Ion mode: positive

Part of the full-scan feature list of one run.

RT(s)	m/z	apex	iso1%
144	143.997	5.9e4	-
145	261.147	1.9e5	10
146	305.156	5.9e4	11
151	214.920	1.1e6	-
151	84.960	9.1e5	-
152	510.585	1.0e6	77
152	765.368	1.3e5	77
152	523.234	1.1e5	77
152	392.677	8.8e4	32
152	392.928	7.1e4	-
152	295.130	6.1e4	13
153	396.873	6.0e4	57
154	547.760	6.8e4	48
156	246.170	6.8e4	12
157	316.212	2.3e5	13
158	383.895	6.2e4	58
161	543.616	4.1e5	82
161	417.453	8.3e4	43
161	417.704	7.3e4	-
167	397.227	8.9e4	37
169	578.307	8.4e4	92
172	469.754	6.4e4	-
172	469.502	6.0e4	62
173	393.204	1.1e6	33
173	393.456	9.2e5	-
173	523.934	5.0e5	90
173	393.955	9.5e4	-
173	785.395	7.3e4	86
173	402.688	6.9e4	42
173	520.803	6.9e4	51
173	402.941	6.4e4	-
173	474.913	6.0e4	82
173	536.583	5.9e4	82
177	448.214	2.4e5	69
177	671.812	5.9e4	69
179	459.232	6.8e4	50
179	459.478	6.2e4	2
181	214.920	9.6e5	4
181	84.960	8.1e5	-
187	470.761	5.8e5	49
189	713.687	6.7e4	114
190	182.191	6.4e5	10
192	286.227	5.9e4	35
211	214.920	9.5e5	4
211	84.960	8.2e5	-
211	186.925	1.8e5	-
212	125.987	1.6e5	-
213	171.148	9.4e4	8
213	218.212	9.2e4	12
213	712.048	6.9e4	104
214	779.402	7.7e4	117
216	695.881	7.5e4	72
217	233.077	1.1e5	10
227	167.086	1.1e5	11
231	167.087	1.6e5	11
240	672.174	5.8e4	-
241	214.920	9.1e5	-
241	84.960	8.0e5	-
241	551.147	6.1e4	-
241	683.181	5.8e4	42
242	559.951	7.9e4	-
242	694.187	7.6e4	-
242	695.427	7.0e4	-
242	558.956	6.7e4	-
242	559.750	6.2e4	-
242	560.148	5.7e4	-
242	568.752	1.0e5	-
242	705.195	7.6e4	-
242	568.956	7.4e4	-
242	567.765	7.2e4	-
242	568.553	7.2e4	-
242	706.435	7.1e4	-
242	569.748	6.3e4	-
242	577.761	9.4e4	-
242	576.768	7.0e4	-
243	577.560	1.2e5	-
243	576.567	9.9e4	-
243	577.357	9.2e4	-
243	716.202	8.1e4	-
243	578.554	7.4e4	-
243	717.441	7.1e4	-
243	576.367	6.4e4	-
243	586.365	1.3e5	-
243	586.568	1.0e5	-
243	586.162	1.0e5	-
243	585.373	1.0e5	-
243	587.361	9.2e4	-
243	585.578	8.3e4	-
243	727.207	7.6e4	-
243	585.172	7.3e4	-
243	728.446	7.3e4	-
243	587.156	6.5e4	-
243	595.373	1.3e5	-
243	594.177	1.2e5	-
243	738.214	8.5e4	-
243	587.561	5.7e4	-
243	595.173	1.6e5	-
243	603.770	1.1e5	-
243	594.967	1.1e5	-
243	596.163	9.8e4	-
243	593.976	8.3e4	-
243	739.450	8.1e4	36
243	595.962	7.2e4	-
243	596.362	7.0e4	-
243	595.571	5.7e4	-
244	603.971	1.8e5	-
244	602.986	1.5e5	-
244	604.174	1.3e5	-
244	603.187	1.0e5	-
244	604.968	9.6e4	38
244	749.218	8.5e4	47
244	602.785	8.1e4	-
244	604.767	8.0e4	-
244	750.461	7.7e4	-
244	604.374	7.4e4	-
244	605.169	7.2e4	-
244	612.783	1.8e5	-
244	611.790	1.5e5	-
244	612.581	1.3e5	-
244	611.993	1.2e5	-
244	612.980	1.2e5	-
244	611.589	8.7e4	-
244	761.466	8.0e4	-
244	760.225	7.6e4	-
244	613.179	6.9e4	-
244	612.188	6.1e4	-
244	620.594	1.4e5	-
244	620.795	1.1e5	-
244	613.777	9.7e4	-
244	771.232	7.5e4	48
244	613.574	7.2e4	-
244	621.985	6.6e4	-
245	621.586	1.7e5	-
245	621.385	1.3e5	-
245	621.786	1.3e5	-
245	622.579	1.1e5	-
245	620.392	8.4e4	-
245	772.471	7.9e4	-
245	622.379	6.8e4	-
245	630.790	6.5e4	54
245	630.389	1.7e5	60
245	629.400	1.4e5	-
245	630.591	1.3e5	-
245	629.598	1.0e5	-
245	629.198	7.8e4	-
245	783.480	7.5e4	49
245	782.238	7.5e4	54
245	622.782	7.0e4	-
245	631.587	7.0e4	-
245	631.183	6.8e4	-
245	629.800	5.7e4	-
245	639.194	1.7e5	-
245	639.394	1.2e5	59
245	638.997	1.2e5	-
245	638.407	1.1e5	-
245	630.188	9.8e4	-
245	638.003	8.2e4	-
245	793.248	8.0e4	52
245	794.481	7.8e4	49
245	535.671	7.6e4	-
245	639.990	6.8e4	-
245	638.604	6.8e4	-
245	639.597	6.5e4	-
245	536.496	5.9e4	-
246	638.206	1.3e5	-
246	647.008	1.3e5	-
246	648.203	1.3e5	-
246	640.188	9.6e4	-
246	804.248	7.9e4	60
246	646.809	7.8e4	-
246	805.489	7.8e4	33
246	648.403	6.9e4	-
246	647.998	1.6e5	62
246	647.800	1.2e5	-
246	550.340	1.1e5	54
246	543.010	9.4e4	-
246	551.171	8.7e4	52
246	657.796	8.0e4	-
246	815.260	7.1e4	49
246	649.196	7.1e4	-
246	549.521	7.0e4	-
246	543.832	6.9e4	52
246	647.414	6.6e4	-
246	816.500	6.5e4	-
246	804.501	6.4e4	-
246	648.790	6.3e4	-
246	542.838	6.1e4	123
246	542.182	5.7e4	64
246	656.807	1.5e5	-
246	655.813	1.2e5	-
246	657.007	1.2e5	-
246	656.012	1.0e5	-
246	656.608	9.3e4	-
246	558.510	8.0e4	-
246	550.177	7.9e4	102
246	655.614	7.3e4	-
246	551.003	6.4e4	95
246	657.207	6.4e4	-
247	557.680	1.3e5	-
247	665.610	1.3e5	62
247	664.618	1.1e5	-
247	665.813	1.1e5	-
247	664.821	9.6e4	-
247	665.410	9.1e4	50
247	558.676	8.9e4	-
247	557.844	8.7e4	35
247	673.421	8.4e4	-
247	557.518	8.0e4	74
247	826.265	6.6e4	59
247	827.502	6.3e4	51
247	556.857	5.8e4	59
247	664.415	5.7e4	-
247	674.417	1.3e5	-
247	565.021	1.2e5	-
247	674.616	1.0e5	-
247	565.846	8.9e4	56
247	673.625	8.9e4	-
247	674.217	7.6e4	-
247	564.193	7.5e4	66
247	675.410	7.4e4	-
247	564.852	7.4e4	144
247	683.024	6.0e4	-
247	565.352	6.0e4	123
247	837.271	6.0e4	63
247	675.611	5.9e4	-
247	838.510	5.9e4	-
247	566.672	5.8e4	-
247	674.818	5.7e4	-
247	572.357	1.2e5	63
247	573.184	1.1e5	-
247	683.220	1.0e5	-
247	683.422	8.9e4	-
247	692.023	8.4e4	71
247	682.431	7.6e4	-
247	848.278	6.3e4	58
247	848.529	6.2e4	-
247	849.517	5.9e4	57
247	684.417	5.5e4	-
248	579.695	1.5e5	53
248	572.192	9.9e4	114
248	579.037	9.2e4	-
248	682.228	8.8e4	-
248	571.532	8.6e4	43
248	692.226	8.6e4	-
248	691.236	8.4e4	-
248	684.216	7.6e4	-
248	573.015	7.6e4	95
248	571.698	7.3e4	-
248	683.018	6.6e4	66
248	859.281	6.4e4	52
248	691.828	5.9e4	59
248	692.425	5.6e4	54
248	587.859	9.8e4	68
248	579.529	9.5e4	103
248	580.522	9.1e4	-
248	699.838	8.1e4	-
248	691.033	7.9e4	-
248	701.031	7.8e4	-
248	578.871	7.6e4	63
248	587.691	7.6e4	131
248	580.355	6.9e4	133
248	700.043	6.9e4	-
248	587.366	6.4e4	-
248	586.039	6.3e4	105
248	700.629	6.3e4	61
248	584.192	6.1e4	-
248	870.290	6.0e4	55
248	859.533	5.9e4	-
248	587.036	1.4e5	38
248	593.546	9.7e4	58
248	586.205	9.3e4	65
248	586.866	8.4e4	150
248	700.834	8.2e4	-
248	709.836	6.4e4	-
248	708.845	6.1e4	-
248	588.684	5.7e4	-
248	594.367	1.3e5	69
248	594.205	1.0e5	117
248	595.194	1.0e5	39
248	602.535	9.9e4	-
248	601.539	9.7e4	84
248	593.717	8.3e4	68
248	709.637	7.8e4	-
248	708.645	7.7e4	-
248	718.642	7.0e4	-
248	595.543	6.7e4	-
249	601.710	1.4e5	59
249	601.048	9.5e4	-
249	608.223	8.0e4	82
249	600.884	7.8e4	72
249	718.440	6.9e4	-
249	717.448	6.2e4	-
249	717.650	5.8e4	-
249	608.052	5.6e4	131
249	726.255	5.6e4	-
249	609.051	1.4e5	-
249	616.383	1.1e5	65
249	615.559	8.5e4	54
249	608.879	8.4e4	146
249	615.724	7.9e4	58
249	727.249	6.7e4	-
249	609.376	6.2e4	108
249	617.209	8.2e4	39
249	616.217	7.6e4	132
249	624.713	6.7e4	50
249	624.059	6.1e4	-
250	623.721	1.2e5	-
250	623.886	8.8e4	45
250	623.063	7.6e4	90
250	622.894	6.4e4	66
250	624.549	6.1e4	57
250	631.062	9.8e4	-
250	631.225	8.8e4	-
250	638.396	7.4e4	-
250	630.232	6.7e4	78
250	637.570	6.6e4	49
250	637.736	5.7e4	98
250	645.905	6.4e4	-
250	639.224	6.0e4	-
250	645.074	5.8e4	-
251	653.237	7.0e4	46
251	645.739	6.2e4	68
251	653.070	6.2e4	63
256	246.244	1.4e5	12
257	435.167	1.8e5	17
257	187.127	1.6e5	9
264	261.110	1.2e5	11
271	214.920	8.7e5	-
271	84.960	8.2e5	-
280	158.154	1.1e5	8
294	274.276	4.1e5	15
297	290.270	9.0e4	15
301	214.920	8.5e5	4
301	84.960	8.0e5	-
301	125.987	1.7e5	-
304	200.239	1.8e5	11
306	491.231	7.7e4	20
306	215.158	5.9e4	12
307	242.285	2.1e5	13
313	230.249	1.1e5	13
319	280.263	3.3e5	16
327	459.245	7.8e5	18
327	475.221	1.5e5	18
329	413.337	5.9e4	23
331	214.920	8.6e5	-
331	84.960	7.5e5	-
331	344.880	1.6e5	-
337	354.284	8.9e4	15
337	359.239	6.4e4	15
337	337.105	2.2e5	15
338	468.310	4.1e5	17
338	253.633	6.6e4	21
338	104.106	5.8e4	5
343	282.281	2.5e6	17
343	300.292	2.4e5	16
343	322.271	1.1e5	15
343	284.292	1.0e5	10
345	289.143	7.0e4	13
347	452.278	1.1e5	17
348	494.326	7.7e5	17
348	266.641	1.2e5	24
349	372.309	6.6e4	18
351	299.221	1.1e5	-
355	520.341	1.4e5	22
358	482.326	2.4e5	19
358	526.294	1.2e5	23
359	568.341	2.0e5	25
360	502.293	2.3e5	19
360	478.294	2.1e5	18
361	214.920	8.8e5	4
361	84.960	7.2e5	-
361	520.341	2.1e6	22
361	544.341	5.3e5	19
361	542.321	3.8e5	22
361	279.650	3.1e5	26
361	520.570	8.9e4	15
361	566.322	7.6e4	24
361	604.293	6.2e4	25
362	104.106	1.3e5	4
367	424.342	5.5e4	26
368	508.341	6.7e4	21
369	454.292	1.3e5	17
369	313.273	1.0e5	17
369	279.233	1.6e5	15
370	496.340	2.5e6	24
370	518.322	9.3e5	17
370	267.648	3.7e5	22
370	496.567	1.4e5	19
370	580.292	8.1e4	23
371	104.106	9.5e4	-
375	303.233	1.5e5	17
376	269.210	8.5e4	-
376	546.355	1.5e5	24
376	568.337	7.8e4	24
376	752.515	6.0e4	34
376	492.240	1.4e5	16
377	476.274	2.8e5	16
377	246.623	2.3e5	19
377	708.488	1.3e5	32
377	449.198	1.1e5	14
